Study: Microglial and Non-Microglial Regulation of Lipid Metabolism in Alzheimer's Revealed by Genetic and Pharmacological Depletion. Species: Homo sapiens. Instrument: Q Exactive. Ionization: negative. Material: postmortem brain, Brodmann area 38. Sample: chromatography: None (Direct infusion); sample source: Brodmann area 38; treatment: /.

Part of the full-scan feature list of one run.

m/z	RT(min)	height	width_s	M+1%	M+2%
719.483	1.54	6.2e4	7	-	-
873.537	1.54	5.8e4	6	-	-
860.584	1.54	5.6e4	5	-	-
578.296	1.54	5.4e4	6	-	-
572.476	1.55	1.2e5	5	-	-
743.481	1.55	1.1e5	12	-	-
806.563	1.55	1.1e5	6	-	-
772.981	1.55	9.5e4	8	-	-
588.501	1.55	7.9e4	7	-	-
906.513	1.55	7.5e4	6	-	-
875.604	1.55	7.0e4	7	-	-
724.444	1.55	6.7e4	4	-	-
890.575	1.55	6.6e4	7	-	-
678.618	1.55	4.1e4	4	-	-
799.530	1.56	6.4e4	5	-	-
902.539	1.56	6.1e4	3	-	-
834.260	1.57	1.2e5	8	-	-
592.859	1.57	1.1e5	5	-	-
715.500	1.57	9.6e4	7	-	-
581.868	1.57	9.4e4	6	-	-
880.602	1.57	8.1e4	6	-	-
602.513	1.57	6.9e4	3	-	-
909.634	1.57	6.4e4	3	-	-
943.796	1.57	5.9e4	9	-	-
797.509	1.57	5.8e4	14	-	-
724.426	1.57	5.7e4	5	-	-
720.852	1.57	5.5e4	5	-	-
660.547	1.57	5.5e4	4	-	-
778.529	1.57	5.3e4	16	-	-
842.539	1.57	4.8e4	7	-	-
619.379	1.57	4.6e4	3	-	-
761.545	1.57	4.3e4	4	-	-
764.004	1.58	1.5e5	2	-	-
894.617	1.58	1.1e5	6	-	-
684.581	1.58	9.8e4	3	-	-
845.558	1.58	8.3e4	9	-	-
840.524	1.58	7.4e4	18	-	-
678.385	1.58	6.3e4	6	-	-
626.522	1.58	6.3e4	7	-	-
778.535	1.58	5.0e4	3	-	-
722.508	1.59	9.4e4	13	-	-
730.496	1.59	7.1e4	6	-	-
834.575	1.60	1.1e5	12	-	-
942.799	1.60	1.0e5	22	-	-
792.509	1.60	7.4e4	5	-	-
781.512	1.60	1.4e5	3	-	-
834.267	1.60	7.1e4	3	-	-
680.568	1.60	7.0e4	8	-	-
674.478	1.60	6.3e4	4	-	-
748.494	1.60	4.1e4	5	-	-
596.385	1.61	6.8e4	4	-	-
651.401	1.63	6.9e4	12	-	-
688.844	1.63	4.2e4	4	-	-
573.307	1.63	4.0e4	4	-	-
838.585	1.64	1.2e5	7	-	-
926.924	1.64	1.2e5	2	-	-
760.941	1.64	1.1e5	11	-	-
773.487	1.64	1.1e5	5	-	-
604.859	1.64	1.0e5	12	-	-
615.253	1.64	9.8e4	8	-	-
886.499	1.64	9.3e4	6	-	-
580.860	1.64	8.7e4	18	-	-
609.482	1.64	7.9e4	4	-	-
746.526	1.64	6.9e4	4	-	-
835.170	1.64	6.6e4	7	-	-
960.927	1.64	6.4e4	4	-	-
618.875	1.65	1.3e5	5	-	-
742.532	1.65	1.3e5	12	-	-
792.523	1.65	1.1e5	10	-	-
566.518	1.65	8.3e4	4	-	-
709.457	1.65	7.3e4	7	-	-
608.470	1.65	4.0e4	6	-	-
818.498	1.66	1.3e5	8	-	-
844.598	1.66	1.2e5	11	-	-
844.554	1.66	1.2e5	14	-	-
741.010	1.66	1.1e5	3	-	-
682.440	1.66	1.0e5	5	-	-
974.778	1.66	9.9e4	8	-	-
977.540	1.66	9.0e4	6	-	-
578.439	1.66	8.7e4	10	-	-
756.511	1.66	8.6e4	12	-	-
898.645	1.66	7.7e4	5	-	-
701.525	1.66	7.6e4	3	-	-
764.003	1.67	1.4e5	11	-	-
565.514	1.67	1.3e5	12	-	-
766.509	1.67	1.3e5	5	-	-
902.539	1.67	1.2e5	5	-	-
580.358	1.67	1.1e5	9	-	-
827.512	1.67	1.1e5	4	-	-
700.479	1.67	1.0e5	7	-	-
665.434	1.67	9.4e4	11	-	-
783.494	1.67	8.8e4	9	-	-
833.871	1.67	8.3e4	6	-	-
792.509	1.67	8.2e4	3	-	-
899.556	1.67	8.1e4	6	-	-
730.480	1.67	6.9e4	7	-	-
773.546	1.67	1.3e5	3	-	-
595.883	1.67	1.3e5	2	-	-
681.467	1.67	1.2e5	6	-	-
698.966	1.67	9.8e4	5	-	-
